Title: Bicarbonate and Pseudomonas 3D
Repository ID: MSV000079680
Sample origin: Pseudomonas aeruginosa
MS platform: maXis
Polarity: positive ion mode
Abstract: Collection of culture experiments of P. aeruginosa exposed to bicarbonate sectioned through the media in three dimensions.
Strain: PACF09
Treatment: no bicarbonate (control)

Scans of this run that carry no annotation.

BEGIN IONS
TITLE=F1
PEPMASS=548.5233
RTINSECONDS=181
341.1677 100
405.2067 58
414.2096 52
367.1820 45
366.8467 44
541.7595 43
501.2400 43
423.8739 41
171.0770 40
268.1319 37
367.6898 33
491.2154 33
203.1033 30
244.0919 30
432.2230 30
175.1207 30
228.1403 30
381.1753 30
END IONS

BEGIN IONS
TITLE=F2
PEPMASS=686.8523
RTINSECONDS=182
686.8525 100
286.1403 88
127.0850 50
593.3187 38
283.1543 36
584.2779 33
592.8016 33
578.8130 23
216.0968 20
487.2582 20
405.7055 20
476.2589 20
226.1151 19
531.2973 19
300.1366 19
362.1760 19
405.1931 19
225.1536 19
END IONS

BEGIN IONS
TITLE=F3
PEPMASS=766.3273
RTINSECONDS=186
766.3308 100
552.1996 69
215.1400 49
187.1413 48
498.2220 44
433.1414 39
629.2564 38
302.0992 37
647.2796 34
534.1788 33
461.2032 32
535.1806 30
648.2733 29
306.1345 29
205.1036 28
348.1217 27
553.2104 27
405.1519 25
END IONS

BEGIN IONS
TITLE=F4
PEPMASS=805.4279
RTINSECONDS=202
805.4266 100
593.2804 42
575.2644 39
638.3186 35
478.2507 31
557.2537 27
674.3318 27
328.1871 25
656.3212 24
587.3069 23
320.1783 22
357.1413 22
359.1956 22
787.4180 20
769.4167 20
387.1868 19
185.1616 19
429.2337 18
END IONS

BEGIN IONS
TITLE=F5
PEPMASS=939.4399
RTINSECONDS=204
939.4407 100
213.1626 33
720.3644 22
727.2878 19
465.1932 19
120.0825 18
807.3800 18
448.1779 17
364.1497 17
580.2191 17
475.2534 17
703.3642 16
721.3670 15
367.2057 14
728.2943 13
576.3108 13
634.3209 13
312.2019 13
END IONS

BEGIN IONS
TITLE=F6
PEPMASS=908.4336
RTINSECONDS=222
908.4352 100
675.3313 35
648.2845 29
233.1703 24
536.2126 19
373.1313 19
746.3659 18
676.3380 17
719.3968 17
649.2852 17
327.1284 16
562.2408 16
546.2890 15
833.4172 15
120.0802 14
647.3349 14
261.1571 14
156.0715 13
END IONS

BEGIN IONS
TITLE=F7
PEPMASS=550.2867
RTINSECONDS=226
286.1382 100
187.1069 49
136.0724 45
287.1447 39
171.1099 35
201.1207 35
189.1221 32
187.1454 31
219.1445 30
357.2186 27
203.0973 23
358.2221 23
129.0985 22
358.0491 22
416.5029 21
214.1535 20
130.1124 20
86.0583 20
END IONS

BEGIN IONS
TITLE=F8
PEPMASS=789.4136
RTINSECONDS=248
789.4092 100
601.3032 38
686.3823 38
573.2992 37
714.3766 32
602.2984 29
489.2110 26
488.2087 26
116.0691 20
399.2304 20
326.1616 18
360.1570 18
417.1782 18
431.1858 17
583.2675 17
530.2610 16
441.2412 16
413.2593 15
END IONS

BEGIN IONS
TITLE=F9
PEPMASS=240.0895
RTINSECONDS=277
194.0834 100
193.0756 72
179.0617 35
180.0653 25
195.0882 23
168.0664 22
172.0783 16
184.0751 15
192.0655 14
226.0763 10
159.0652 10
104.0509 8
91.0563 7
171.0439 7
180.0961 7
227.0694 7
153.0784 6
198.0794 6
END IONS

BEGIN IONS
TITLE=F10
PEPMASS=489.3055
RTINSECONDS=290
489.2987 100
110.0730 25
351.1580 25
396.2639 25
272.1645 23
376.8682 22
267.1245 20
130.0649 20
239.1328 20
207.1030 19
470.2784 19
213.0845 19
310.1020 18
414.2784 18
485.3034 18
263.1691 18
328.9360 18
260.1625 16
END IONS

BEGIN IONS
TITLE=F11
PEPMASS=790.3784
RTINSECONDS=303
325.0677 100
326.0717 27
488.2989 20
171.1142 13
327.0654 12
357.1467 12
206.0313 11
321.1622 9
579.9257 9
489.3180 9
347.3016 8
542.2753 8
788.4255 8
286.1826 8
328.0637 8
348.0466 8
461.8922 8
504.2701 8
END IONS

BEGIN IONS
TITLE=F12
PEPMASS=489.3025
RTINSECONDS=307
489.3022 100
413.2664 29
470.2885 26
471.2903 17
414.2733 11
261.7936 10
301.1740 10
319.0035 10
452.2960 10
309.1153 10
230.1171 9
480.7898 9
328.9753 9
319.1065 8
431.2797 8
454.2809 8
159.0908 8
395.1682 8
END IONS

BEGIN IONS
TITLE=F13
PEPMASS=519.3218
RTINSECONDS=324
260.1652 100
244.1677 20
323.9323 18
212.0985 13
217.1160 12
373.1334 12
325.0244 12
257.1472 11
257.1121 11
386.4633 11
291.1522 11
103.0414 10
250.1758 10
260.0754 10
264.9095 10
259.1562 10
265.1393 10
258.1427 10
END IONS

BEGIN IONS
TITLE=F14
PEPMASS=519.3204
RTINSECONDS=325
260.1670 100
258.1845 31
261.1716 28
169.0997 16
226.8838 16
88.8730 16
162.0531 15
211.0838 14
213.2177 14
310.0911 14
160.0827 14
275.1566 14
345.1194 14
258.9420 13
262.1765 13
179.0228 13
517.2680 13
252.1166 12
END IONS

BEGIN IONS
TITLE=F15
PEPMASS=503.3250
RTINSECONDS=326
244.1697 100
260.1664 43
245.1714 28
261.1667 11
242.1535 8
430.8518 7
258.1909 7
459.7630 7
259.1469 7
391.2933 7
246.9013 6
211.9425 6
467.1922 6
129.1640 6
248.0552 6
406.2300 6
117.8709 6
159.0671 6
END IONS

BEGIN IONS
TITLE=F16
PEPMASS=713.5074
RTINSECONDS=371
299.3056 100
282.2810 37
437.1923 19
300.3098 18
438.1924 14
283.2834 12
298.2205 5
311.1846 5
341.2311 5
415.1291 5
281.2461 5
217.9814 5
114.8880 5
212.2177 5
457.3328 5
567.1728 5
325.3442 5
403.0953 5
END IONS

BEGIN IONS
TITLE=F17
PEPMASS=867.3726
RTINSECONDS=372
453.1685 100
454.1688 26
455.1713 15
437.2001 10
542.1460 5
456.1830 5
614.3138 4
453.2350 4
751.1399 4
453.9565 4
434.2711 4
454.2463 3
284.8863 3
417.8753 3
311.2545 3
352.8137 3
449.2195 3
443.9642 3
END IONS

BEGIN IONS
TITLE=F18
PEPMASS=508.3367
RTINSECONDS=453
508.3346 100
367.3197 46
89.0604 35
104.1056 33
239.0895 31
81.0688 30
184.0714 29
198.0509 28
265.1816 28
165.0579 27
293.2123 26
133.0974 25
149.0253 25
212.9768 25
226.1268 25
254.2960 24
107.0839 24
207.1084 24
END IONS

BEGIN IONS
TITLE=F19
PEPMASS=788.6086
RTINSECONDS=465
184.0737 100
605.5504 28
606.5535 14
185.0783 9
603.5453 7
352.2811 6
786.6012 5
184.1071 5
265.1594 5
89.0568 5
412.2343 5
440.6618 5
446.3720 5
366.3002 4
133.0587 4
142.9421 4
528.3909 4
473.3658 4
END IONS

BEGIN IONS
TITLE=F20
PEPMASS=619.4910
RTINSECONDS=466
321.2409 100
319.2272 22
322.2432 17
323.2487 10
323.2192 10
321.2017 8
345.2408 8
366.3017 7
164.9178 6
365.2928 6
301.1365 6
194.0973 6
377.2457 6
364.2601 5
84.0382 5
199.0797 5
257.0236 5
322.1789 5
END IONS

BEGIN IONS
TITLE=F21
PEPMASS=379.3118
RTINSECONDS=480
379.3112 100
182.0840 26
256.0999 13
333.2060 13
105.0591 12
169.0746 12
81.0698 11
159.0131 11
185.0762 11
161.1030 11
195.1148 11
139.1083 11
158.0995 11
193.1207 11
213.1133 11
145.1201 10
126.0339 10
140.0712 10
END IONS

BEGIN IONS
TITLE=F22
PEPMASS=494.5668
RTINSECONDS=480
494.5655 100
193.0709 13
160.0199 13
212.0902 13
188.1584 12
227.2164 11
145.1009 11
363.1526 11
423.2441 11
321.2514 10
339.2142 10
125.0761 10
269.2893 10
169.1049 10
170.9999 10
224.1227 10
142.1232 10
195.0759 10
END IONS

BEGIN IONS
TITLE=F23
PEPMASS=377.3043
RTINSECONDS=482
184.0779 100
135.0793 82
375.3620 74
182.0834 68
91.0544 64
213.1654 61
81.0724 60
362.2438 59
279.1397 58
297.2162 57
373.1836 57
196.1266 56
329.1987 56
362.1605 56
149.0544 54
195.0918 54
285.1880 54
79.0518 52
END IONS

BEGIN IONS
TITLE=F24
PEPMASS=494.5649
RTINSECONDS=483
494.5659 100
180.8600 30
129.1053 16
153.0736 15
101.0735 13
252.2650 13
102.0933 12
392.1273 12
184.0708 12
214.0574 12
401.2850 12
413.3221 12
93.0705 11
241.1256 11
199.1056 11
242.2784 11
295.1124 11
79.0501 11
END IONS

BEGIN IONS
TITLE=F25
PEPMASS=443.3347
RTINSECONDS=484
443.3307 100
118.0870 16
99.0847 15
111.0791 14
186.9167 13
137.1293 12
147.0756 12
180.1867 12
143.0891 12
164.9224 12
131.0890 11
147.1142 11
221.1621 11
114.0073 11
151.0999 11
347.2530 11
286.3033 10
327.2393 10
END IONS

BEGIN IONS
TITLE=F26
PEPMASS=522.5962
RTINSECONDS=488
522.5952 100
184.0704 17
270.3078 16
140.0711 16
146.0674 14
283.2778 13
309.0627 13
209.1474 13
365.8165 13
207.1198 12
257.0900 12
133.0836 12
197.1301 12
89.1092 12
251.2020 11
373.2450 11
349.2157 11
101.0694 11
END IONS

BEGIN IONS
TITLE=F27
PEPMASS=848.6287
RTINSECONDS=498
184.0744 100
662.6016 30
661.6107 27
162.0858 16
177.1123 16
555.0888 14
577.5259 14
286.9766 12
125.1360 12
185.0759 12
327.9698 12
184.1064 11
241.2550 11
667.5201 11
711.6343 11
726.3723 10
323.3279 10
352.2794 10
END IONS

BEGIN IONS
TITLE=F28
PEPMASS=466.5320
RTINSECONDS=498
466.5315 100
118.0931 16
184.0720 15
93.0723 14
207.0911 13
154.0834 12
165.0885 12
203.1820 12
109.0999 11
259.2458 11
292.3015 11
183.0586 11
291.1098 11
267.1727 11
99.0550 11
235.1437 11
243.1669 11
291.2625 11
END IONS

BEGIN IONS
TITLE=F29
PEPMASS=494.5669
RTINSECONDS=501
494.5670 100
184.0728 9
256.2649 6
203.0722 6
188.0960 6
228.0475 5
250.1106 5
475.2970 5
121.1066 5
184.9792 5
420.7865 5
121.0322 5
267.2125 5
307.1130 5
424.3211 5
207.0088 4
116.0844 4
124.0447 4
END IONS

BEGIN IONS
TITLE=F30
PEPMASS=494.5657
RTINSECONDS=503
494.5648 100
283.1801 13
422.8600 6
165.1169 6
124.0896 6
85.0992 5
399.7775 5
183.0348 5
141.0848 5
244.2069 5
258.2754 5
450.3748 5
137.1342 5
256.2623 5
107.0490 5
328.2224 5
328.8169 5
333.2801 5
END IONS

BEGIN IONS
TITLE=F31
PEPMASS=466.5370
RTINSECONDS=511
466.5353 100
140.0678 15
184.0766 10
130.1691 10
121.0626 9
126.0696 9
242.2041 9
319.2699 9
136.0538 8
336.2586 8
248.2117 8
234.1482 8
241.1565 8
262.1443 8
164.1424 7
284.2959 7
86.0991 7
219.2186 7
END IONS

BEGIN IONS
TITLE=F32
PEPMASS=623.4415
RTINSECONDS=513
184.0747 100
355.2783 17
185.0749 17
270.3223 13
623.4349 13
86.0730 11
51.0513 10
86.0970 10
550.3643 10
104.1103 10
482.1679 10
336.1528 10
232.0328 9
294.2188 9
139.9253 9
181.0150 9
212.0929 9
293.1486 9
END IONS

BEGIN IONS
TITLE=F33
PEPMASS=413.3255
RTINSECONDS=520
413.3259 100
95.0897 19
82.0654 19
184.0717 19
119.0503 17
242.2541 17
138.1489 15
264.2669 15
125.0656 15
97.1044 15
331.2586 14
85.9847 14
205.1966 13
259.8230 13
221.0919 13
353.1504 13
375.3034 13
395.3470 13
END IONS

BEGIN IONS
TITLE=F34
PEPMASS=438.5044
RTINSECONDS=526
438.5034 100
331.3308 26
326.3053 25
167.1129 20
419.3005 18
144.1831 17
271.2406 17
324.2839 16
340.3395 16
116.0706 15
337.3208 15
324.9357 15
341.7198 15
200.1592 15
321.1557 14
126.0988 14
181.0769 14
359.2899 14
END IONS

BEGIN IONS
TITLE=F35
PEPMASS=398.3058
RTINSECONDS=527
398.3061 100
159.0700 26
162.0581 18
95.0873 18
175.0677 13
93.0686 11
297.2574 11
165.1295 11
165.1755 10
355.3009 10
264.2825 10
380.3037 10
186.9631 9
333.3093 9
212.1046 9
111.1202 9
187.0257 9
320.3007 9
END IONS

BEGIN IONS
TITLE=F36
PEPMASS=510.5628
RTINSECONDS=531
508.5760 100
286.3082 63
133.0927 48
492.5502 28
288.3150 28
256.2873 27
121.0799 27
225.0697 26
363.2481 25
210.0913 24
157.1210 23
375.2907 23
120.0780 23
314.3338 23
124.0841 23
219.2154 23
364.1833 22
187.0954 22
END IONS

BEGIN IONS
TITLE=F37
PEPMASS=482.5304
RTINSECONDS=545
482.5308 100
480.5508 42
464.5148 13
226.2586 11
308.3022 10
242.2851 8
206.1660 8
240.2688 8
189.1635 8
101.0777 8
86.0308 7
149.1374 7
260.1588 7
434.2967 7
221.1156 7
98.9861 7
125.0586 7
429.3439 7
END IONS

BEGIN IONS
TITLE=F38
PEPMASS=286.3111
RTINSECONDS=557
175.0631 100
186.0558 88
188.0723 42
146.0596 37
284.2947 25
228.0736 24
147.0674 23
187.0627 23
198.1079 16
159.0428 15
214.1235 15
187.0933 15
91.0512 14
85.0964 14
61.0703 14
171.1087 14
268.2694 13
271.2363 13
END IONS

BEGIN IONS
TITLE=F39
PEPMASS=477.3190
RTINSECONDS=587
477.3224 100
171.0621 34
242.2812 30
365.1920 29
153.0563 28
253.0642 28
334.3396 24
475.3286 23
109.1030 22
417.3050 22
178.1274 21
475.2523 20
119.0875 20
241.1871 18
212.1131 18
363.2393 18
265.1394 17
429.3384 17
END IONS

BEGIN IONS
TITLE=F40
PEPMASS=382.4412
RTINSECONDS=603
382.4423 100
184.0722 34
109.0997 27
137.1342 25
253.2607 19
116.1057 18
195.1592 17
136.1188 17
214.2466 17
283.1275 17
121.1020 16
241.1350 16
112.1115 16
185.1303 16
143.0846 15
147.1169 15
186.2274 15
93.0514 15
END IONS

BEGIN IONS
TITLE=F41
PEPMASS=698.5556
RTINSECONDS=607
253.0720 100
207.0670 42
309.1328 32
209.0812 31
184.0741 30
181.0492 28
260.1626 28
327.1403 20
235.0619 20
163.0793 19
695.6269 19
254.0758 18
93.0703 14
210.0901 14
95.0910 13
231.1189 13
407.3438 12
252.2709 12
END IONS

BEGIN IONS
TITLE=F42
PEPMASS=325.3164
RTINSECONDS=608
284.2964 100
285.3026 18
266.2829 13
95.0879 11
146.0297 10
286.3114 8
191.1889 7
267.2770 7
102.0873 7
83.0889 6
84.0820 6
155.0895 6
146.0507 6
111.0804 6
120.0505 6
221.1358 6
99.0413 5
107.0909 5
END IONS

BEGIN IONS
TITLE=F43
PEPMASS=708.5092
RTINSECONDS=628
551.3315 100
607.3914 82
663.4514 72
495.2629 49
664.4594 47
184.0751 44
552.3306 41
496.2722 39
608.3963 21
609.3973 21
546.1420 18
553.3289 17
282.2880 15
124.0908 14
237.8919 14
243.2877 14
665.4518 14
255.1650 14
END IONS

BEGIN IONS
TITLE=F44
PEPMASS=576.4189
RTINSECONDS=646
363.1736 100
419.2345 45
364.1732 38
475.2961 31
307.1108 23
264.2705 17
476.2947 16
420.2339 16
576.4139 16
492.5762 13
285.2530 13
254.2896 12
322.2259 12
363.3622 12
166.0894 12
400.3074 12
177.1585 11
210.1009 11
END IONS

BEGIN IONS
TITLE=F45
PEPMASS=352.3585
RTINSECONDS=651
352.3593 100
177.0889 24
95.0892 20
252.1512 17
350.1858 16
109.1051 16
101.0714 16
158.0809 15
79.0535 15
249.2178 15
172.0880 14
251.2429 14
85.0286 14
103.0536 14
229.1891 13
123.1162 13
127.0761 13
175.0684 12
END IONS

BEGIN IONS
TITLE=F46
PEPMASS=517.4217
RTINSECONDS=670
517.4260 100
515.3577 54
514.5389 50
130.1553 33
515.4059 32
141.0892 31
275.1595 31
418.9764 30
101.0703 29
286.3067 29
291.2589 29
496.4136 29
95.0562 28
201.1356 28
297.1816 28
473.4337 28
514.8513 28
215.1521 27
END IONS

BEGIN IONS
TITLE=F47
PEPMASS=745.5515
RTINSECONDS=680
603.5308 100
604.5352 26
184.0740 25
606.5500 24
257.0898 19
179.1820 16
206.1567 16
605.5554 16
165.1651 14
685.5698 14
260.1716 14
263.2411 14
139.1104 14
161.1305 14
612.2452 13
603.6238 13
175.1104 12
247.2384 12
END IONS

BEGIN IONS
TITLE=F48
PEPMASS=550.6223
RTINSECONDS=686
550.6208 100
282.3131 65
270.3149 37
254.2831 35
535.5637 26
352.3788 23
268.2984 23
492.1296 22
271.3131 21
338.3307 20
534.5526 19
119.0907 18
163.1524 18
548.5797 18
547.5860 17
469.4613 17
272.3302 16
352.3453 15
END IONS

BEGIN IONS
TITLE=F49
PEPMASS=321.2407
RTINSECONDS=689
99.0140 100
319.1696 93
213.1130 66
238.1008 64
109.1031 58
194.1135 51
135.1186 50
138.0902 49
203.1397 48
112.0222 47
174.1084 46
177.0943 46
146.0266 45
113.0268 42
288.1094 41
319.2271 40
179.1052 39
181.0846 39
END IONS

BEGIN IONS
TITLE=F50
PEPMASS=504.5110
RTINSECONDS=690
504.5182 100
501.4093 82
79.0553 52
256.2873 44
279.2705 44
458.3997 43
236.1631 42
124.0877 41
319.1277 40
488.4828 39
501.5304 38
242.2906 37
165.1162 37
207.1256 37
501.3559 35
123.0831 34
273.2572 34
287.2664 34
END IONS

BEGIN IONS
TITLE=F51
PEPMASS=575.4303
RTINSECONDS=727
575.4332 100
573.4802 31
529.4786 28
557.5230 22
181.0981 21
463.3020 21
483.4437 21
485.5615 20
325.0930 19
464.3140 19
557.4901 18
573.5330 17
193.1593 16
284.2960 16
572.4490 16
81.0716 16
127.0738 16
130.1669 16
END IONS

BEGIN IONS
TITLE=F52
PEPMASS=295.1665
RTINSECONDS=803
213.1143 100
214.1170 21
182.9296 14
212.1131 13
160.9187 11
155.0671 11
196.1015 11
129.0758 11
136.9269 10
262.8817 10
280.8505 10
193.1259 10
119.9604 10
182.9082 10
76.9311 10
162.0757 10
213.1595 10
226.8327 9
END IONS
